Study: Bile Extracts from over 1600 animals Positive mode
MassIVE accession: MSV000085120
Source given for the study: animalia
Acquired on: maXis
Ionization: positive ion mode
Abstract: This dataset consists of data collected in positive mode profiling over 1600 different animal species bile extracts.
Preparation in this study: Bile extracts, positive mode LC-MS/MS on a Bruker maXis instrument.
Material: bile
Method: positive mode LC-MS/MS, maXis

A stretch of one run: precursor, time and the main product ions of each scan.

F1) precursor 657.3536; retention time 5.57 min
"m/z","I(rel)"
"119.088","4"
"125.000","5"
"181.099","6"
"182.103","5"
"184.074","5"
"199.110","17"
"217.120","70"
"218.124","10"
"249.025","5"
"249.063","29"
"279.075","24"
"297.085","100"
"298.091","11"
"361.273","9"
"371.114","5"
"457.226","5"
"598.306","4"
"657.352","23"

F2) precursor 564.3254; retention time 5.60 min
"m/z","I(rel)"
"140.071","10"
"148.005","100"
"149.003","6"
"173.985","9"
"204.034","7"
"505.221","7"
"526.295","17"
"527.299","8"
"528.315","27"
"529.317","12"
"530.314","7"
"544.306","5"
"546.321","34"
"547.314","11"
"548.323","7"
"564.323","5"

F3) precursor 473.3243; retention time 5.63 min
"m/z","I(rel)"
"123.078","5"
"133.074","5"
"163.147","4"
"169.145","4"
"175.123","5"
"181.111","4"
"184.074","26"
"185.083","4"
"185.129","5"
"191.183","5"
"195.001","7"
"269.102","5"
"291.167","4"
"344.133","5"
"365.159","5"
"398.002","5"
"401.275","4"
"455.315","19"
"456.330","5"
"470.312","7"
"471.243","5"
"471.307","19"
"473.319","100"

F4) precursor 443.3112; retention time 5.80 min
"m/z","I(rel)"
"99.055","4"
"106.033","2"
"123.082","2"
"131.088","3"
"137.055","2"
"145.063","4"
"145.106","4"
"158.050","2"
"168.070","3"
"171.107","2"
"184.073","3"
"187.141","2"
"188.004","2"
"203.180","2"
"215.176","2"
"227.178","2"
"228.140","2"
"253.176","2"
"254.178","2"
"292.157","2"
"306.244","5"
"330.124","2"
"349.045","2"
"367.292","2"
"369.308","2"
"381.283","2"
"393.301","2"
"426.229","2"
"441.225","2"
"441.264","4"
"441.300","9"
"443.312","100"

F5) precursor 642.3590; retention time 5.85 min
"m/z","I(rel)"
"122.061","14"
"134.063","6"
"140.073","8"
"152.069","14"
"170.080","9"
"188.057","7"
"188.093","52"
"190.097","4"
"206.105","12"
"220.036","13"
"276.070","8"
"294.077","7"
"339.286","100"
"340.279","17"
"341.298","5"
"540.305","10"
"541.295","5"
"558.313","21"
"559.323","7"

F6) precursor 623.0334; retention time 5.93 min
"m/z","I(rel)"
"184.074","5"
"289.942","8"
"292.929","4"
"311.947","6"
"331.952","15"
"333.948","5"
"351.961","8"
"353.950","4"
"371.971","4"
"373.960","5"
"391.973","5"
"393.973","20"
"413.980","17"
"415.972","16"
"455.989","20"
"456.990","6"
"475.994","22"
"477.987","44"
"478.983","6"
"540.006","99"
"541.012","15"
"558.017","29"
"623.032","100"

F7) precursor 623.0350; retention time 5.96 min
"m/z","I(rel)"
"125.994","5"
"204.974","4"
"245.939","6"
"269.931","4"
"287.940","4"
"289.944","8"
"291.937","7"
"311.947","6"
"329.956","6"
"331.957","16"
"333.940","5"
"349.964","5"
"351.965","12"
"352.936","5"
"373.962","5"
"391.981","4"
"393.969","28"
"395.969","6"
"396.955","4"
"413.972","16"
"415.967","14"
"416.965","5"
"455.987","19"
"456.995","5"
"457.987","7"
"475.996","29"
"477.990","48"
"478.989","7"
"540.005","100"
"541.007","13"
"558.016","46"
"623.032","88"

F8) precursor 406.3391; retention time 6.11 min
"m/z","I(rel)"
"121.101","4"
"128.082","6"
"184.076","7"
"185.081","4"
"346.322","6"
"374.315","100"
"375.271","9"
"375.308","11"
"406.334","19"

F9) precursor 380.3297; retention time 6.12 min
"m/z","I(rel)"
"126.068","8"
"128.079","5"
"264.269","7"
"266.284","7"
"277.266","5"
"320.302","7"
"348.298","100"
"349.305","24"
"380.326","13"

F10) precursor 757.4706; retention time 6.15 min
"m/z","I(rel)"
"140.115","6"
"145.051","4"
"146.990","6"
"175.157","5"
"179.036","4"
"184.075","10"
"228.042","5"
"425.304","4"
"572.542","6"
"695.498","6"
"695.550","4"
"696.518","6"
"757.473","100"

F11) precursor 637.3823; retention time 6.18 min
"m/z","I(rel)"
"109.106","6"
"151.073","6"
"162.109","7"
"172.048","6"
"181.104","10"
"184.075","100"
"185.086","9"
"193.136","6"
"199.107","8"
"217.116","84"
"218.104","8"
"218.127","6"
"219.131","6"
"233.201","6"
"249.065","8"
"279.071","12"
"280.077","9"
"297.040","6"
"297.086","47"
"298.084","8"
"299.073","9"
"341.308","23"
"371.069","6"
"475.205","12"
"597.256","6"
"637.386","19"

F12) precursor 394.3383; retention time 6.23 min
"m/z","I(rel)"
"95.089","7"
"114.038","5"
"114.065","28"
"123.073","5"
"124.993","6"
"126.068","12"
"137.029","5"
"150.097","5"
"184.071","9"
"185.080","5"
"278.997","6"
"304.284","11"
"305.290","5"
"308.320","5"
"322.312","7"
"334.275","6"
"346.103","5"
"360.266","6"
"362.306","13"
"376.269","11"
"376.335","54"
"377.338","26"
"392.339","8"
"394.340","100"

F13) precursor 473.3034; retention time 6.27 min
"m/z","I(rel)"
"95.086","4"
"99.058","37"
"106.037","5"
"107.090","6"
"110.061","9"
"121.089","4"
"121.106","8"
"124.039","5"
"124.078","7"
"127.052","12"
"135.116","7"
"145.062","75"
"149.124","5"
"167.133","4"
"184.081","5"
"209.058","7"
"247.245","13"
"264.270","5"
"265.254","11"
"278.290","8"
"288.276","4"
"306.279","37"
"334.199","5"
"334.273","100"
"335.273","29"
"391.285","7"
"392.280","5"
"409.302","42"
"410.317","5"

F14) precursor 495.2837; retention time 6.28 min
"m/z","I(rel)"
"167.048","5"
"184.073","45"
"431.284","100"
"432.282","22"
"433.300","4"
"493.296","5"

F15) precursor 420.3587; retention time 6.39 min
"m/z","I(rel)"
"97.104","4"
"107.072","4"
"121.107","7"
"123.036","6"
"135.118","5"
"140.089","4"
"146.987","5"
"149.041","4"
"153.012","4"
"169.041","16"
"171.113","4"
"184.074","18"
"197.072","4"
"204.091","4"
"221.061","4"
"239.142","4"
"259.014","4"
"274.226","5"
"278.283","7"
"317.281","5"
"358.258","5"
"360.306","5"
"360.349","5"
"361.316","5"
"362.291","6"
"388.271","14"
"388.331","100"
"389.334","32"
"390.338","8"
"402.346","8"
"420.352","42"

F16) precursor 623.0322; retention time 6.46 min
"m/z","I(rel)"
"125.993","5"
"184.072","16"
"269.942","6"
"287.944","7"
"289.941","8"
"290.928","7"
"291.939","8"
"329.954","5"
"331.956","17"
"333.954","6"
"349.963","6"
"351.960","9"
"353.957","6"
"373.967","6"
"393.969","26"
"395.960","8"
"413.975","16"
"415.974","15"
"455.987","16"
"457.985","9"
"475.992","22"
"477.989","41"
"478.982","4"
"540.005","100"
"541.011","13"
"558.020","32"
"559.031","4"
"623.034","100"

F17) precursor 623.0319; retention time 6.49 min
"m/z","I(rel)"
"125.991","5"
"184.075","11"
"204.978","5"
"245.929","6"
"269.939","4"
"283.020","6"
"287.950","7"
"289.943","9"
"290.924","5"
"291.934","5"
"329.953","5"
"331.956","10"
"333.944","4"
"341.298","4"
"351.959","7"
"352.946","4"
"373.959","6"
"393.972","12"
"395.967","9"
"413.975","13"
"415.968","13"
"416.957","6"
"455.992","17"
"475.995","24"
"477.989","29"
"478.984","6"
"540.005","100"
"541.002","12"
"558.019","31"
"559.014","5"
"623.028","86"

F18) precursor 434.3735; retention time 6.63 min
"m/z","I(rel)"
"95.088","13"
"109.107","6"
"126.080","6"
"138.064","7"
"153.040","6"
"173.997","6"
"175.105","7"
"179.180","7"
"181.142","6"
"184.076","11"
"191.105","6"
"223.005","5"
"313.275","5"
"318.311","21"
"319.318","10"
"320.293","8"
"320.334","18"
"321.332","10"
"331.307","5"
"350.318","6"
"361.353","11"
"371.278","5"
"374.352","10"
"400.343","7"
"402.226","9"
"402.263","14"
"402.345","100"
"403.309","8"
"403.349","39"
"404.347","5"

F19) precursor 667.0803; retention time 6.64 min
"m/z","I(rel)"
"99.085","6"
"135.008","10"
"175.118","5"
"184.073","24"
"243.115","6"
"293.138","5"
"304.047","6"
"339.247","10"
"443.261","5"
"477.977","6"
"540.005","9"
"575.145","9"
"622.025","100"
"623.025","15"

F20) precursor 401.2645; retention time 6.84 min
"m/z","I(rel)"
"105.072","11"
"107.082","11"
"117.061","5"
"121.104","6"
"134.991","6"
"137.048","54"
"145.098","7"
"149.137","6"
"152.963","6"
"160.135","6"
"184.076","16"
"311.236","7"
"399.311","6"
"401.263","100"

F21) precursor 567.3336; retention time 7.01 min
"m/z","I(rel)"
"104.107","5"
"119.087","6"
"121.069","18"
"135.079","8"
"142.952","6"
"147.086","8"
"154.031","12"
"158.971","5"
"162.015","5"
"175.100","10"
"184.045","5"
"184.071","11"
"209.123","6"
"210.049","6"
"213.102","5"
"226.946","12"
"233.182","10"
"234.200","5"
"252.060","5"
"277.224","5"
"303.134","6"
"407.167","6"
"407.210","6"
"483.239","5"
"501.307","5"
"506.353","7"
"565.213","5"
"565.248","8"
"567.330","100"

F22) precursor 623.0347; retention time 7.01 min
"m/z","I(rel)"
"125.996","4"
"184.074","12"
"245.940","4"
"269.932","5"
"287.951","7"
"288.928","5"
"289.945","9"
"290.929","5"
"291.939","5"
"292.919","4"
"311.937","5"
"329.963","5"
"331.954","19"
"333.956","5"
"336.946","4"
"351.959","11"
"353.955","7"
"371.977","4"
"391.971","5"
"393.970","22"
"395.954","4"
"413.940","5"
"413.984","14"
"415.973","11"
"455.988","14"
"457.990","8"
"475.997","30"
"477.989","34"
"478.981","7"
"540.007","100"
"541.007","15"
"558.019","33"
"559.024","6"
"623.035","94"

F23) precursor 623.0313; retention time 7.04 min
"m/z","I(rel)"
"184.075","7"
"204.973","5"
"247.928","5"
"248.979","5"
"274.933","8"
"289.941","6"
"290.933","8"
"291.932","5"
"309.933","5"
"311.947","7"
"329.958","5"
"331.955","15"
"349.952","6"
"351.955","12"
"352.954","6"
"353.946","4"
"354.933","5"
"373.965","5"
"393.971","19"
"395.957","4"
"413.969","17"
"415.971","20"
"455.980","23"
"457.981","7"
"475.995","27"
"477.989","35"
"478.986","6"
"540.005","100"
"541.009","18"
"558.019","35"
"558.996","4"
"623.032","92"

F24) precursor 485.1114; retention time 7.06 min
"m/z","I(rel)"
"97.923","4"
"105.039","7"
"149.064","12"
"184.072","6"
"223.061","8"
"225.035","10"
"226.047","6"
"227.037","5"
"233.189","5"
"263.042","19"
"264.056","5"
"286.972","4"
"296.801","4"
"299.064","8"
"300.065","5"
"301.060","9"
"302.055","4"
"319.108","48"
"320.111","9"
"331.210","4"
"350.319","4"
"375.172","54"
"376.163","6"
"393.172","4"
"431.166","4"
"431.238","6"
"450.318","4"
"485.116","100"

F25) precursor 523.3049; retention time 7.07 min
"m/z","I(rel)"
"104.103","8"
"135.118","5"
"147.077","6"
"184.076","100"
"233.189","7"
"258.111","5"
"277.217","8"
"341.305","16"
"354.065","5"
"523.305","26"

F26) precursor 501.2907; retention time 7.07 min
"m/z","I(rel)"
"95.078","6"
"121.070","12"
"122.934","5"
"147.084","6"
"162.075","5"
"184.076","9"
"230.122","5"
"233.172","6"
"233.193","9"
"260.121","9"
"271.151","11"
"299.165","7"
"303.222","5"
"319.113","5"
"375.129","7"
"386.945","5"
"419.207","7"
"499.300","6"
"501.291","100"

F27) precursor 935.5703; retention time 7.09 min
"m/z","I(rel)"
"133.086","1"
"134.022","1"
"147.000","1"
"152.075","1"
"175.097","1"
"177.093","1"
"184.077","3"
"211.110","1"
"219.161","2"
"221.131","1"
"238.140","1"
"239.117","1"
"250.156","1"
"278.212","1"
"284.174","1"
"368.265","1"
"428.202","1"
"510.277","1"
"531.255","2"
"608.792","1"
"805.314","1"
"867.356","1"
"931.622","2"
"932.608","2"
"935.576","100"

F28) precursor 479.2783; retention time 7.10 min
"m/z","I(rel)"
"175.091","13"
"178.138","15"
"184.078","27"
"199.098","12"
"201.109","15"
"209.090","14"
"225.046","24"
"248.932","14"
"286.072","12"
"299.031","17"
"299.064","30"
"341.302","22"
"349.216","14"
"353.240","20"
"353.290","13"
"355.082","13"
"373.357","13"
"394.297","13"
"442.289","12"
"476.775","17"
"477.357","26"
"479.276","100"

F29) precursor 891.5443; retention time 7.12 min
"m/z","I(rel)"
"117.075","1"
"145.096","1"
"184.080","4"
"185.074","1"
"190.033","1"
"190.941","1"
"277.205","1"
"373.210","1"
"456.386","1"
"513.261","1"
"553.250","1"
"694.522","2"
"753.591","1"
"753.633","1"
"754.553","1"
"755.632","1"
"887.405","1"
"888.568","1"
"891.544","100"

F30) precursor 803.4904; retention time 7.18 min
"m/z","I(rel)"
"175.042","1"
"184.037","1"
"184.073","13"
"199.096","1"
"219.176","1"
"220.162","1"
"299.169","1"
"323.226","1"
"349.164","1"
"349.216","1"
"350.223","1"
"479.310","1"
"493.365","1"
"715.360","1"
"803.491","100"

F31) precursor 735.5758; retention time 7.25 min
"m/z","I(rel)"
"184.073","61"
"185.078","7"
"379.280","100"
"380.284","25"

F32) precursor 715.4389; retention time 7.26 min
"m/z","I(rel)"
"105.066","4"
"126.050","14"
"135.006","5"
"138.051","5"
"144.060","15"
"154.030","5"
"168.064","4"
"184.042","9"
"184.071","58"
"185.067","4"
"185.088","6"
"186.074","23"
"203.115","6"
"204.087","46"
"205.087","5"
"211.016","4"
"219.179","5"
"265.257","6"
"267.170","4"
"287.158","4"
"350.181","5"
"355.185","7"
"357.235","6"
"366.142","6"
"375.238","5"
"379.190","4"
"382.276","5"
"523.295","6"
"715.441","100"

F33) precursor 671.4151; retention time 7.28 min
"m/z","I(rel)"
"114.057","3"
"137.130","3"
"184.049","8"
"184.075","33"
"267.150","3"
"368.058","3"
"369.153","3"
"369.197","3"
"396.276","3"
"623.046","3"
"671.414","100"

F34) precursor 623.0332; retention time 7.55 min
"m/z","I(rel)"
"125.995","7"
"245.937","6"
"269.942","5"
"274.926","5"
"287.948","7"
"292.934","5"
"329.963","5"
"331.950","15"
"351.957","6"
"352.941","4"
"353.955","9"
"371.970","6"
"373.966","6"
"391.978","4"
"393.970","19"
"395.967","8"
"413.982","22"
"415.978","15"
"455.989","25"
"457.989","9"
"475.990","29"
"477.908","4"
"477.986","43"
"539.893","6"
"540.004","100"
"540.997","9"
"542.000","4"
"558.021","46"
"623.034","94"

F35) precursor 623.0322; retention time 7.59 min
"m/z","I(rel)"
"204.980","4"
"208.971","5"
"269.923","5"
"269.943","4"
"274.933","5"
"287.945","6"
"289.935","9"
"291.936","7"
"309.943","5"
"310.993","4"
"329.952","5"
"331.954","18"
"333.948","10"
"351.956","10"
"352.945","7"
"353.956","6"
"354.945","4"
"391.992","4"
"393.971","24"
"394.954","4"
"395.967","7"
"413.977","16"
"414.981","4"
"415.969","16"
"455.931","4"
"455.989","25"
"457.980","10"
"475.996","32"
"477.992","47"
"496.012","4"
"540.005","92"
"541.010","11"
"557.931","4"
"558.019","36"
"602.034","4"
"623.036","100"

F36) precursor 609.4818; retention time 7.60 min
"m/z","I(rel)"
"184.074","5"
"253.135","5"
"327.155","4"
"327.225","100"
"328.208","12"
"328.233","20"
"329.233","4"
"334.190","4"
"343.214","5"

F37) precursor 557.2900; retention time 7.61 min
"m/z","I(rel)"
"126.947","17"
"173.014","18"
"184.072","26"
"187.155","17"
"194.031","25"
"209.050","31"
"213.026","16"
"215.176","17"
"220.038","15"
"223.074","41"
"224.067","43"
"225.044","100"
"226.041","54"
"227.035","32"
"237.062","22"
"255.230","18"
"267.012","19"
"283.197","20"
"285.011","65"
"286.011","47"
"288.013","25"
"297.079","16"
"299.061","95"
"300.059","57"
"301.062","42"
"303.024","40"
"305.021","30"
"354.997","25"
"355.073","61"
"356.069","70"
"357.058","37"
"359.023","20"
"374.085","20"
"454.341","43"
"493.314","21"
"557.295","51"

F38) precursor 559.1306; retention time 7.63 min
"m/z","I(rel)"
"167.062","1"
"184.073","2"
"211.020","1"
"223.061","3"
"224.068","3"
"225.045","7"
"226.021","1"
"226.041","1"
"227.041","7"
"228.029","3"
"243.151","1"
"284.976","1"
"285.005","2"
"285.999","3"
"299.050","2"
"300.068","4"
"301.061","4"
"303.059","2"
"357.069","4"
"358.066","3"
"359.069","2"
"373.090","1"
"420.209","1"
"454.332","1"
"493.299","2"
"504.303","1"
"515.282","1"
"522.160","2"
"522.324","1"
"539.203","1"
"539.242","2"
"540.227","3"
"557.235","2"
"557.286","5"
"557.451","1"
"559.132","100"

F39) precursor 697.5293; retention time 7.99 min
"m/z","I(rel)"
"146.983","40"
"147.991","4"
"184.073","18"
"206.059","4"
"329.242","7"
"475.472","4"
"492.474","10"
"514.361","12"
"514.460","100"
"515.458","51"
"516.465","9"
"637.369","8"
"638.445","65"
"639.347","4"
"639.469","24"
"640.402","4"
"640.466","4"

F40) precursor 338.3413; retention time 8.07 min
"m/z","I(rel)"
"125.003","28"
"184.073","100"
"185.078","7"
"201.168","4"
"208.210","7"
"236.238","37"
"237.243","13"
"264.254","5"
"264.276","8"
